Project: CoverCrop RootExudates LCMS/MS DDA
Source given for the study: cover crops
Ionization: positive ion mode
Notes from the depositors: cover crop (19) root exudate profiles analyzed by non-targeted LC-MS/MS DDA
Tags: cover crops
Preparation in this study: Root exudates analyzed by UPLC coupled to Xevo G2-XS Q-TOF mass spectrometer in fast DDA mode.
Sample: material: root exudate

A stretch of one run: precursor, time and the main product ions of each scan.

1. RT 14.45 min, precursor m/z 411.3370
#m/z  intensità
81.0800  188
83.0533  283
107.0953  405
121.1016  537
123.1139  217
125.1345  500
137.0984  226
137.1279  528
145.1000  235
149.1365  999
161.0943  452
163.1569  980
164.1084  245
172.1209  226
173.1352  452
183.1238  235
199.0208  188
219.2149  311
230.1324  264
275.2668  772
301.2807  330
355.3075  226

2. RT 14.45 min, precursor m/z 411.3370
#m/z  intensità
79.0571  298
93.0666  404
109.1032  266
111.1229  255
121.1056  999
123.0809  298
133.1013  521
139.1399  255
147.0809  457
149.1310  425
161.0949  542
161.1039  701
163.1524  660
163.1570  329
174.7885  255
176.1201  308
177.1616  722
213.1692  446
275.2715  669
287.2668  255
301.2572  255
371.1662  319

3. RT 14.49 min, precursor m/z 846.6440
#m/z  intensità
346.7241  71
385.1192  67
399.3304  43
459.3862  49
489.9294  67
572.0682  53
741.4803  36
764.9453  43
801.6300  45
802.3156  45
802.8090  41
828.8298  41
846.6435  999

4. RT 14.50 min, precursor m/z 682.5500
#m/z  intensità
165.1209  46
221.0920  54
283.2656  999
284.2661  88
295.1680  49
355.0819  83
394.2672  46
429.0905  271
460.5464  90
463.0190  57
583.3977  67
620.5923  62
641.4090  46
670.7442  59
682.5551  146

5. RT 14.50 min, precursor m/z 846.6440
#m/z  intensità
241.2061  47
547.2278  49
566.2203  47
584.4275  42
657.4207  57
715.5587  53
787.8917  38
820.5032  42
844.7301  38
846.6325  999

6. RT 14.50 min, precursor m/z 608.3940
#m/z  intensità
273.1941  594
273.2273  486
355.0704  999
389.2592  594
391.2937  486
417.9262  540
450.3816  621
463.2937  486
502.9373  621
561.8520  918

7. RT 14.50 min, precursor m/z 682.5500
#m/z  intensità
267.0005  37
281.1982  30
283.2657  999
284.2619  103
284.2757  33
334.9681  38
337.2297  30
355.0705  76
355.0927  43
357.1457  30
422.2756  48
426.3564  55
427.3111  33
429.0067  30
429.0824  98
552.3243  37
599.4426  30
619.4953  41
620.4827  32
621.2255  80
642.4807  48
651.1390  45

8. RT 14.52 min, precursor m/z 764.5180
#m/z  intensità
71.0882  146
81.0724  105
139.0056  129
199.1695  117
211.1607  123
273.1844  170
366.2246  105
417.1855  123
492.3800  129
595.2306  135
680.3816  135
723.4996  999
723.5313  341
724.4750  105
724.4970  376
755.4788  193
764.5252  954

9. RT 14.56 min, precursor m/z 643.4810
#m/z  intensità
133.0883  713
177.1200  642
297.2310  678
401.2881  642
415.2519  713
425.3308  999
505.3465  713
511.1722  713
561.3589  713
569.3256  999
603.5331  642
633.2543  642

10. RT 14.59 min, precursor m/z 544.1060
#m/z  intensità
95.0821  285
149.1311  285
208.1113  333
286.1707  365
322.9659  285
325.2979  666
326.2944  476
355.1863  301
366.2805  492
393.2855  301
405.3743  555
455.0204  333
503.4258  999
516.3578  365
528.3942  333

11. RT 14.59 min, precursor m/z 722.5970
#m/z  intensità
133.0855  42
141.1655  51
194.1254  42
239.1582  37
283.2635  999
284.2714  108
310.3138  28
369.2244  25
397.2702  31
563.3793  50
620.3649  27
659.3839  30
722.5993  57

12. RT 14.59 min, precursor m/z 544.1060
#m/z  intensità
123.1236  899
144.0154  899
161.1328  999
327.3216  999
350.7334  999
432.3011  899
499.2729  999
517.2711  949

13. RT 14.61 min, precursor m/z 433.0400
#m/z  intensità
73.0442  49
107.0880  56
183.1210  54
216.0215  44
231.0968  46
305.1491  46
320.8979  46
326.9548  236
326.9659  999
327.9766  317
328.9663  132
333.2148  83
340.2198  49
343.0176  44
387.1974  44
399.0096  97
415.0259  82
415.0406  333
415.0592  51
416.0352  149
416.0519  66
418.0366  49

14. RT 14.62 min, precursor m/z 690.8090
#m/z  intensità
169.9208  461
175.1255  384
262.2341  384
264.1679  480
281.6969  634
327.1441  557
351.2220  365
381.0444  480
390.2663  423
421.3825  596
450.6964  577
473.1162  384
505.3227  346
526.3660  346
533.3801  653
554.8713  480
604.3945  346
618.9627  403
633.5886  999
645.6768  519
684.8833  461

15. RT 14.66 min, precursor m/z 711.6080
#m/z  intensità
255.0616  825
374.3055  782
448.7445  782
621.4238  782
643.4897  782
670.6166  999
671.4145  955

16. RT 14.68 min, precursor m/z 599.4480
#m/z  intensità
231.1399  636
266.2365  659
274.0863  908
282.1880  431
328.0383  545
329.0684  636
389.1425  999
423.9547  545
461.1746  431
480.3314  409
480.3510  477
554.3386  454

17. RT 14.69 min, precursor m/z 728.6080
#m/z  intensità
81.0379  59
104.1095  54
117.0886  167
234.1444  51
262.1768  116
305.2813  68
417.3550  54
429.2492  51
435.4285  323
443.1336  51
497.0370  59
574.4878  57
602.5542  57
612.9285  51
625.3522  144
646.9454  85
646.9775  99
687.5266  82
728.6188  999

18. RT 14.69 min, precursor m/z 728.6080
#m/z  intensità
224.1501  444
263.1826  999
355.0810  333
374.2949  500
374.3137  610
531.3531  721
585.4890  462
608.8897  333
644.1367  351
701.8861  444

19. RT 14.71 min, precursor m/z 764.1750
#m/z  intensità
139.0782  343
145.0811  373
209.1593  775
331.1909  999
355.1763  462
371.0975  298
447.1301  462
478.0761  328
619.1408  268
638.9354  328
703.5267  283
706.1756  268
719.4460  283
719.5422  492
719.6157  403
729.4243  298

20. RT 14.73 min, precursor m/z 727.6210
#m/z  intensità
206.1472  85
243.9475  118
262.1759  449
262.1889  999
263.1878  226
276.1994  547
278.1510  132
282.0531  108
341.0212  108
360.3217  99
374.3019  915
375.3322  283
379.2549  165
390.3045  123
411.2279  137
418.3580  184
466.3023  278
498.1469  113
537.4373  99
590.1439  118
686.4547  264
727.6264  542

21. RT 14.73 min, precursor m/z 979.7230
#m/z  intensità
309.2979  999
442.2065  461
561.5344  538
641.4576  512
660.1510  487
669.6417  512
695.4641  538
843.8792  538
869.1204  870
938.9296  615
938.9996  487

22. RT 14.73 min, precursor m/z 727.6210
#m/z  intensità
103.0158  89
163.0220  77
229.1572  131
233.1729  77
250.1709  73
262.1786  999
263.1781  93
263.1890  154
276.1722  77
351.2120  77
359.3177  81
374.3043  735
375.3040  340
376.3164  70
457.3674  100
461.3529  77
510.2190  70
552.4854  73
645.9799  70
686.2469  81
686.4022  73
727.6144  174

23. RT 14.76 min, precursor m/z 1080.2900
#m/z  intensità
51.0813  477
374.1102  432
437.2827  432
543.5260  454
559.5267  749
638.1531  818
798.6686  432
1040.9927  999

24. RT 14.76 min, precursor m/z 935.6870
#m/z  intensità
379.0124  83
398.2025  48
760.0034  103
843.9450  63
873.1357  58
935.6905  999

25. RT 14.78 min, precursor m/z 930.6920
#m/z  intensità
111.1090  305
311.3130  999
335.2872  322
503.8520  305
903.1230  322

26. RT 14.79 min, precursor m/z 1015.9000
#m/z  intensità
381.3122  95
519.4378  999
520.4410  261
520.4639  129
574.5704  31
590.3763  51
790.2033  31
803.6672  46
834.6938  27
971.4758  33

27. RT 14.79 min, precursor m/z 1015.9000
#m/z  intensità
117.0916  27
519.4398  999
520.4466  242
520.4747  81
575.7070  37
592.3977  37
863.0140  56
963.2994  27
974.0739  37
1015.8942  32

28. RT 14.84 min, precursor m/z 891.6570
#m/z  intensità
245.1373  62
367.2220  139
376.0624  53
846.6293  53
891.6680  999

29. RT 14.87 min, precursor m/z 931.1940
#m/z  intensità
311.2992  999
346.0009  820
601.5040  642
634.9314  785
721.2073  713
763.1780  642
913.4373  856

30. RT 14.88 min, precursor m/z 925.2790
#m/z  intensità
173.2220  180
281.0528  189
343.0329  106
355.0716  672
356.0776  80
371.1043  999
372.0982  291
372.1154  331
373.0994  228
416.0522  165
429.0890  414
430.1051  443
431.0905  74
445.1197  417
446.1134  272
446.1372  187
465.1233  83
505.1036  97
519.1313  115
665.7896  74
866.6808  142
918.1395  89

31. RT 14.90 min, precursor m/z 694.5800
#m/z  intensità
107.9664  936
302.2112  656
390.1301  999
519.4305  656
526.7122  874
603.0574  718
649.5223  656

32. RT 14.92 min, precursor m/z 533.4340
#m/z  intensità
265.0821  878
361.1511  605
373.1635  545
478.2106  999
487.3082  575
493.3963  605

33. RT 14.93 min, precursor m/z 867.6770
#m/z  intensità
519.4305  54
530.3670  51
555.1253  46
565.4567  46
640.8391  72
754.5767  105
867.6805  999

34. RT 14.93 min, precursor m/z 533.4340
#m/z  intensità
114.9657  625
342.7158  593
490.3977  906
494.2721  999

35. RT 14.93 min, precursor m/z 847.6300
#m/z  intensità
195.0645  44
292.7279  84
295.0399  58
439.2126  42
467.0986  38
677.4261  38
687.8810  74
819.5037  68
828.3960  64
847.6245  999

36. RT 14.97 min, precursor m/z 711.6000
#m/z  intensità
322.1205  289
452.3156  305
522.4332  289
525.4506  337
626.5377  289
631.4837  321
648.1084  691
711.5908  999

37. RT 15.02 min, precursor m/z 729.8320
#m/z  intensità
183.0610  526
226.9456  473
279.1688  657
283.2037  789
310.2019  500
467.3127  999
468.9413  473
529.3686  526
537.1414  605
628.5160  473
645.0895  657
689.2951  526

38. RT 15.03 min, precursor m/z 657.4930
#m/z  intensità
144.0916  999
271.0544  524
285.1653  475
401.2455  475
514.7665  500
563.3796  450
565.4080  450
628.7523  549
631.0522  650

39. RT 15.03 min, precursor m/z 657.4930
#m/z  intensità
133.0867  967
339.1458  677
460.2903  741
490.2695  934
532.1245  645
533.4427  580
621.4773  999
622.3809  677
629.4233  805

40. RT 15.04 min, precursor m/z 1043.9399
#m/z  intensità
484.9248  44
532.4527  56
533.4357  222
533.4612  999
534.4294  44
534.4651  151
548.4240  66
553.3656  44
582.1096  44
872.2419  78
1003.9241  44
1030.1190  66

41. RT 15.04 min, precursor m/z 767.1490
#m/z  intensità
133.0886  184
265.1442  337
297.2827  215
330.0478  194
344.0806  194
394.0161  194
430.2876  245
469.3766  317
493.8882  194
552.9647  266
575.4189  184
598.8778  399
681.5842  215
693.4716  286
726.6738  348
735.5062  204
767.1454  999

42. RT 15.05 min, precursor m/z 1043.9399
#m/z  intensità
355.0653  39
533.4623  999
534.4562  135
534.4787  74
536.4272  39
601.4472  61
795.5480  44
977.4402  44

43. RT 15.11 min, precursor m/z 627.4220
#m/z  intensità
57.0329  339
89.0604  375
117.0971  999
175.0997  464
175.1296  464
362.2590  357
376.8375  339
409.7730  357
415.2717  553
468.4332  321
563.3576  357
578.4249  339

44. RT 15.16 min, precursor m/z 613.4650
#m/z  intensità
177.1154  449
207.1027  366
221.1395  533
321.2332  400
322.2381  400
343.2139  333
402.9987  366
415.2412  300
430.9910  333
602.1714  350
609.3032  999

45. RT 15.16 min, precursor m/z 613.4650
#m/z  intensità
89.0566  50
133.0854  50
177.1130  53
244.9964  154
260.1569  48
281.0439  66
340.1746  64
391.9964  50
516.4161  58
573.5202  66
573.5402  79
578.3574  48
580.4030  48
613.4714  999

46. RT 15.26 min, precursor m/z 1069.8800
#m/z  intensità
311.1061  65
433.2272  41
529.3302  39
533.4861  54
534.4512  39
559.3590  39
559.4116  999
559.4327  467
560.4117  189
560.4354  174
561.4142  47
746.4476  41
913.7106  76

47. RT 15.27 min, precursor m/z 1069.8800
#m/z  intensità
274.1482  41
325.1153  39
549.0941  37
559.4135  999
560.4053  303
560.4279  173
815.2709  45
857.9094  37
925.8741  52
1054.6260  37

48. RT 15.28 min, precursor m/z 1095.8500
#m/z  intensità
558.4653  52
559.4180  999
560.4035  154
560.4363  225
573.8306  63
736.1697  58
952.5800  47
1005.0266  47
1014.9859  50
1095.8486  47

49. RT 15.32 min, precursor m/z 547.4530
#m/z  intensità
106.9468  575
134.0928  545
326.9423  605
343.1611  999
407.2449  666
507.4628  727

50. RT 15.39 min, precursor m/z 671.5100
#m/z  intensità
89.0569  605
133.0837  878
246.1125  908
309.1956  848
336.3411  938
406.1449  605
430.2869  727
459.2836  999
590.9601  605
648.7525  545

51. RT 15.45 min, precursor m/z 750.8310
#m/z  intensità
113.0686  399
312.8644  488
467.2737  399
530.3975  999
578.4527  533
621.3483  488
664.4379  444
667.2437  399
694.4936  488
715.5925  577
746.4281  666
746.4702  422

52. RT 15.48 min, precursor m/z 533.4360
#m/z  intensità
133.0550  476
323.1427  476
485.3231  258
497.3220  272
533.4376  999

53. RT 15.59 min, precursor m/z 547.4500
#m/z  intensità
227.2076  999
373.3080  909
463.1906  818
502.3621  818

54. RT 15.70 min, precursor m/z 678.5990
#m/z  intensità
79.0554  90
389.2562  62
394.0095  62
397.0785  83
406.0909  72
407.2132  72
459.3477  69
499.0916  124
578.9222  69
607.4007  96
610.9446  200
662.6277  100
666.7185  69
678.6033  999

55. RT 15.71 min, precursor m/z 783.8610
#m/z  intensità
289.8871  84
291.1112  84
413.9201  89
427.9430  98
499.4132  80
613.4250  80
614.4652  106
748.5780  106
783.8699  999

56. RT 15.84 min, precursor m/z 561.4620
#m/z  intensità
189.0521  425
277.2184  999
435.8859  446
521.4422  383

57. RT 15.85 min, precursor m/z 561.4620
#m/z  intensità
195.1255  999
217.0523  640
307.1023  281
345.1332  437
471.0864  328
516.2861  983
517.0452  640

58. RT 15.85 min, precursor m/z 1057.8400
#m/z  intensità
639.3027  290
653.9917  290
702.8808  419
984.3317  435
1053.7490  999

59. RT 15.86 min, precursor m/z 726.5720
#m/z  intensità
99.0535  57
161.0220  79
198.1226  41
218.9159  55
229.2054  55
332.0980  55
413.1023  40
431.4024  38
496.3373  36
603.3755  36
645.1861  51
652.4440  34
658.3811  62
685.4340  999
686.4175  121
686.4448  797
687.4648  94
695.7858  34

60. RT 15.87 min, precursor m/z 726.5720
#m/z  intensità
116.9890  31
311.9412  36
387.1343  33
517.4775  43
575.8615  35
606.2467  31
611.4147  71
672.2335  57
685.4340  999
685.4588  301
686.4392  536
687.4259  33
689.1627  71
708.6567  31
